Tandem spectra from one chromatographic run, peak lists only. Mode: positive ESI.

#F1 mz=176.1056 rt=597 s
m/z 81.0452:2.4%; 82.0530:35.0%; 83.0609:4.4%; 93.0451:7.2%; 94.0530:15.0%; 95.0608:21.6%; 96.0689:3.0%; 97.0765:2.2%; 107.0606:2.3%; 108.0565:2.5%; 108.0684:8.7%; 109.0398:2.2%; 109.0767:3.2%; 110.0715:5.0%; 120.0557:6.6%; 122.0714:4.1%; 134.0712:48.7%; 135.0790:100.0%; 136.0740:6.4%; 136.0855:11.1%; 137.0820:5.5%; 137.0943:2.3%; 148.0867:2.9%; 149.0820:3.7%; 153.0894:7.1%; 160.0866:2.2%; 161.0818:8.9%; 176.1056:68.2%.

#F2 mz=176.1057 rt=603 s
m/z 82.0531:34.4%; 83.0609:3.4%; 93.0452:6.4%; 94.0530:14.7%; 95.0608:19.5%; 96.0687:2.7%; 107.0607:2.1%; 108.0685:8.8%; 109.0399:2.3%; 109.0769:2.1%; 110.0715:3.7%; 120.0557:6.1%; 122.0714:3.3%; 134.0713:46.7%; 135.0791:100.0%; 136.0741:5.7%; 136.0853:9.3%; 137.0820:3.9%; 148.0867:2.8%; 149.0822:3.3%; 153.0895:6.8%; 161.0820:8.5%; 176.1056:67.4%.

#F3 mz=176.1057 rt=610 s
m/z 81.0452:2.1%; 82.0531:35.4%; 83.0609:3.7%; 93.0451:7.4%; 94.0530:16.7%; 95.0608:21.1%; 96.0689:2.8%; 107.0607:2.2%; 108.0567:2.1%; 108.0684:10.0%; 109.0399:2.2%; 109.0768:2.6%; 110.0715:4.0%; 120.0557:6.2%; 122.0713:3.2%; 134.0712:53.0%; 135.0790:100.0%; 136.0740:4.7%; 136.0853:9.0%; 137.0820:4.6%; 148.0866:2.5%; 149.0821:3.4%; 153.0895:6.4%; 161.0819:9.5%; 176.1056:66.2%.

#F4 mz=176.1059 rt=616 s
m/z 81.0452:2.2%; 82.0530:35.5%; 83.0609:4.0%; 93.0451:7.8%; 94.0530:18.8%; 95.0608:21.8%; 96.0686:3.2%; 107.0606:2.4%; 108.0569:2.0%; 108.0684:11.1%; 109.0399:2.2%; 109.0770:2.2%; 110.0715:3.8%; 120.0557:6.8%; 122.0714:3.0%; 134.0712:55.9%; 135.0790:100.0%; 136.0740:5.2%; 136.0853:8.9%; 137.0820:4.0%; 137.0945:2.1%; 148.0866:2.7%; 149.0821:3.1%; 153.0894:5.9%; 161.0819:9.1%; 176.1056:60.6%.

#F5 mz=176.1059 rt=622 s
m/z 81.0452:2.2%; 82.0530:33.2%; 83.0609:3.8%; 93.0451:7.1%; 94.0529:15.9%; 95.0608:19.6%; 96.0686:2.7%; 107.0606:2.3%; 108.0684:9.3%; 109.0399:2.5%; 109.0768:2.6%; 110.0715:3.9%; 120.0557:5.8%; 122.0713:3.3%; 134.0712:51.4%; 135.0790:100.0%; 136.0740:5.3%; 136.0854:10.1%; 137.0819:4.5%; 137.0943:2.0%; 148.0866:2.6%; 149.0821:3.6%; 153.0894:6.5%; 161.0819:8.3%; 176.1056:65.6%.

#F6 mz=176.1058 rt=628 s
m/z 81.0452:2.1%; 82.0530:33.5%; 83.0609:3.8%; 93.0451:6.9%; 94.0529:15.5%; 95.0608:19.6%; 96.0686:2.7%; 107.0606:2.1%; 108.0684:9.1%; 109.0399:2.1%; 109.0768:2.6%; 110.0715:4.0%; 120.0556:6.1%; 122.0713:3.2%; 134.0712:49.0%; 135.0790:100.0%; 136.0739:5.5%; 136.0854:9.4%; 137.0819:4.5%; 137.0944:2.3%; 148.0865:2.6%; 149.0820:3.6%; 153.0894:6.7%; 161.0819:8.2%; 176.1055:64.8%.

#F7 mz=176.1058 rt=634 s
m/z 82.0531:34.7%; 83.0609:3.7%; 93.0452:6.3%; 94.0530:13.5%; 95.0608:19.5%; 96.0686:2.6%; 97.0765:2.2%; 107.0606:2.2%; 108.0567:2.1%; 108.0684:8.7%; 109.0399:2.3%; 109.0768:2.6%; 110.0715:4.3%; 120.0557:6.2%; 122.0714:3.3%; 134.0713:46.2%; 135.0790:100.0%; 136.0740:5.3%; 136.0853:9.5%; 137.0820:4.4%; 148.0866:2.5%; 149.0821:3.4%; 153.0895:7.2%; 161.0820:8.5%; 176.1057:68.1%.

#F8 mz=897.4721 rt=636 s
m/z 87.0455:3.3%; 89.0602:10.1%; 91.0579:5.0%; 95.0174:5.2%; 103.0757:100.0%; 104.0803:5.2%; 117.0929:2.2%; 133.0861:5.4%; 145.0701:2.7%; 147.0475:3.9%; 147.1015:20.9%; 167.0575:2.7%; 195.0533:2.3%; 225.0430:6.0%; 285.0124:2.2%; 299.0620:3.9%; 309.2844:3.5%; 363.2051:2.4%.

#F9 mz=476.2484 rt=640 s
m/z 85.0590:3.3%; 89.0614:3.8%; 103.0765:4.7%; 111.0454:15.5%; 112.0886:4.5%; 155.0701:100.0%; 156.0751:5.0%; 173.0810:27.5%; 217.1115:21.2%; 261.1364:4.5%; 281.1012:4.7%; 283.2815:4.1%; 377.3984:4.0%; 389.1883:17.1%; 408.0249:4.6%; 433.2055:88.6%; 434.2157:14.6%.

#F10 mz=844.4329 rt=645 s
m/z 87.0451:2.6%; 89.0603:7.1%; 91.0586:3.3%; 95.0174:5.6%; 103.0757:100.0%; 104.0803:5.0%; 133.0873:4.1%; 147.0470:7.0%; 147.1015:20.1%; 225.0456:4.0%; 275.1469:2.4%; 299.0629:2.1%; 319.1752:3.6%; 363.2050:4.3%; 407.2332:5.6%; 451.2559:4.0%; 495.2872:3.8%.

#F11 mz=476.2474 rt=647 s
m/z 77.9382:3.2%; 87.0930:3.9%; 90.9778:8.0%; 99.9821:2.9%; 101.0602:3.5%; 107.9680:4.7%; 111.0452:14.5%; 143.0528:3.4%; 155.0702:100.0%; 156.0749:4.6%; 158.9662:4.9%; 164.9632:3.3%; 168.1355:3.6%; 173.0807:25.1%; 217.0919:3.7%; 217.1102:17.2%; 255.0610:4.3%; 356.9319:3.9%; 389.1840:6.3%; 421.8620:3.6%; 433.2072:80.8%; 434.2191:15.3%.

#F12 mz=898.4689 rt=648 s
m/z 89.0607:5.6%; 90.9781:8.5%; 95.0175:2.9%; 103.0757:100.0%; 104.0794:6.1%; 147.0483:3.2%; 147.1032:12.4%; 158.9656:7.8%; 226.9554:11.6%; 319.1764:3.8%; 495.2876:4.3%; 583.3328:3.2%; 832.0750:3.0%; 837.6132:4.3%; 857.4208:3.3%; 864.2344:4.5%; 864.4375:8.5%; 865.0309:2.9%; 872.4501:3.9%; 872.6573:7.7%; 873.0507:10.2%; 873.2447:3.0%; 876.4293:4.7%; 881.4275:3.6%; 882.9463:3.3%; 884.6579:4.2%; 884.8594:3.8%; 887.9469:3.5%.

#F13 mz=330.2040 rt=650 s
m/z 83.0617:6.7%; 90.9781:2.8%; 124.0870:78.7%; 125.0726:3.3%; 125.0905:5.8%; 148.0868:12.2%; 165.1134:78.4%; 166.0975:16.7%; 166.1171:6.3%; 196.0207:9.8%; 207.0971:3.1%; 207.1239:100.0%; 208.1272:12.1%; 230.1437:8.6%.

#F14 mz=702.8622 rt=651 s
m/z 90.9771:44.2%; 103.0757:9.0%; 158.9640:51.1%; 226.9512:100.0%; 227.9585:3.3%; 255.2360:4.3%; 294.9391:10.0%; 309.2824:3.1%; 339.2892:9.2%; 340.2990:3.0%; 362.9253:14.4%; 430.9131:5.2%.

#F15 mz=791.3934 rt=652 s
m/z 89.0609:8.4%; 90.9778:7.0%; 103.0757:100.0%; 147.1027:7.6%; 158.9661:6.8%; 225.0456:8.6%; 520.0886:7.2%; 721.6917:8.3%; 767.8978:6.9%; 791.3975:10.4%.

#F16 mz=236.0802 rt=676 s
m/z 84.9611:10.5%; 113.9640:12.5%; 115.9652:3.3%; 131.9755:6.1%; 155.0702:34.4%; 155.9760:5.8%; 163.0300:13.0%; 169.9328:23.0%; 172.0581:2.4%; 173.0825:2.8%; 181.0402:3.2%; 181.0631:2.2%; 183.9122:21.9%; 185.9302:7.1%; 193.0987:2.9%; 197.8933:2.1%; 201.9258:24.7%; 203.9383:20.5%; 208.8849:2.5%; 212.9465:2.0%; 213.9224:100.0%; 214.0889:9.6%; 214.9260:9.6%; 219.9332:10.8%; 226.8974:8.7%; 229.0776:2.6%; 231.9329:19.9%; 236.0803:40.5%.

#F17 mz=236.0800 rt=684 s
m/z 84.9610:5.9%; 87.0451:2.1%; 90.9777:2.1%; 113.9650:5.1%; 115.9655:2.6%; 131.9750:3.3%; 155.0702:14.4%; 163.0302:7.0%; 169.9330:17.5%; 181.0399:2.5%; 181.0641:2.4%; 183.9121:19.6%; 185.9301:5.7%; 193.0991:2.0%; 195.9139:2.1%; 201.9256:22.4%; 203.9383:19.4%; 213.8932:4.8%; 213.9223:100.0%; 214.0880:5.3%; 214.9264:8.4%; 219.9329:11.3%; 226.8969:4.7%; 231.9332:14.8%.

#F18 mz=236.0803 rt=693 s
m/z 84.9611:4.3%; 90.9779:2.1%; 113.9651:2.1%; 155.0721:11.7%; 163.0298:5.7%; 169.9327:19.7%; 173.0821:2.0%; 183.9121:22.8%; 185.9307:4.6%; 193.0989:2.0%; 201.9226:22.2%; 203.9382:23.8%; 213.9224:100.0%; 214.0886:8.1%; 214.9263:8.6%; 219.9368:8.7%; 231.9329:20.7%; 236.0802:16.3%.

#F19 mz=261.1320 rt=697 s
m/z 83.0502:9.1%; 84.9610:23.2%; 102.9719:5.5%; 111.0454:20.6%; 116.0544:5.7%; 119.0941:4.7%; 127.0766:7.4%; 129.0473:4.5%; 129.0557:9.3%; 131.9748:5.0%; 149.0246:9.7%; 155.0702:100.0%; 156.0752:10.0%; 173.0811:36.3%; 217.9062:4.9%; 224.9001:14.5%; 237.9086:45.4%; 238.8826:4.4%; 239.8872:5.7%; 255.9225:7.6%; 256.8556:8.1%; 256.8879:21.2%.

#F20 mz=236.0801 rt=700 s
m/z 84.9610:5.6%; 155.0704:10.8%; 163.0299:5.7%; 169.9327:22.3%; 173.0829:3.0%; 183.9122:17.5%; 185.9307:5.0%; 201.9256:20.1%; 203.9383:19.3%; 213.9224:100.0%; 214.0892:4.3%; 214.9269:8.9%; 219.9366:10.5%; 231.9330:18.2%.

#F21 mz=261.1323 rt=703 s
m/z 83.0454:3.3%; 83.0503:8.4%; 84.9565:3.8%; 84.9610:24.2%; 95.9248:4.1%; 111.0455:17.6%; 113.9644:4.3%; 116.0540:4.9%; 127.0766:5.2%; 129.0564:5.5%; 143.1581:4.0%; 149.0245:6.1%; 155.0701:100.0%; 156.0750:8.9%; 173.0827:25.7%; 206.8883:5.3%; 228.8916:4.5%; 233.2340:4.0%; 237.9080:34.9%; 251.8861:4.5%; 255.9205:5.9%; 256.8553:5.7%; 256.8905:6.7%; 261.1361:66.0%.

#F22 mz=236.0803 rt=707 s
m/z 84.9611:4.3%; 155.0704:12.3%; 163.0298:5.3%; 169.9351:17.7%; 173.0826:3.1%; 183.9122:18.7%; 185.9304:4.7%; 201.9256:19.9%; 203.9386:16.6%; 213.9224:100.0%; 214.9228:11.3%; 219.9332:10.6%; 231.9327:16.9%; 236.0805:15.7%.

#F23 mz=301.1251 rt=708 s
m/z 84.9611:4.5%; 100.1349:3.7%; 110.1292:3.6%; 213.9077:4.9%; 251.8892:16.6%; 254.8509:9.4%; 256.8558:5.7%; 256.8871:5.9%; 277.8664:5.0%; 301.1260:100.0%.

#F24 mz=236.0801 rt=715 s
m/z 84.9610:4.8%; 155.0702:14.2%; 163.0298:6.9%; 169.9328:20.6%; 173.0832:4.0%; 177.0564:2.1%; 181.0401:2.1%; 183.9120:16.6%; 185.9279:6.8%; 201.9225:24.0%; 203.9386:17.8%; 213.9224:100.0%; 214.0851:7.0%; 214.9266:7.7%; 219.9366:8.7%; 231.9327:16.9%.

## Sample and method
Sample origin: Homo sapiens
Acquired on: Q Exactive
Preparation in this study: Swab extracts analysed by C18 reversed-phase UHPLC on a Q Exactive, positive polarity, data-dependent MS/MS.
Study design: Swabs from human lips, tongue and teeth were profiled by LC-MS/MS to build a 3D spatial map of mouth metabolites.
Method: C18 RP-UHPLC, Q Exactive, positive mode
Material: mouth swab
Project: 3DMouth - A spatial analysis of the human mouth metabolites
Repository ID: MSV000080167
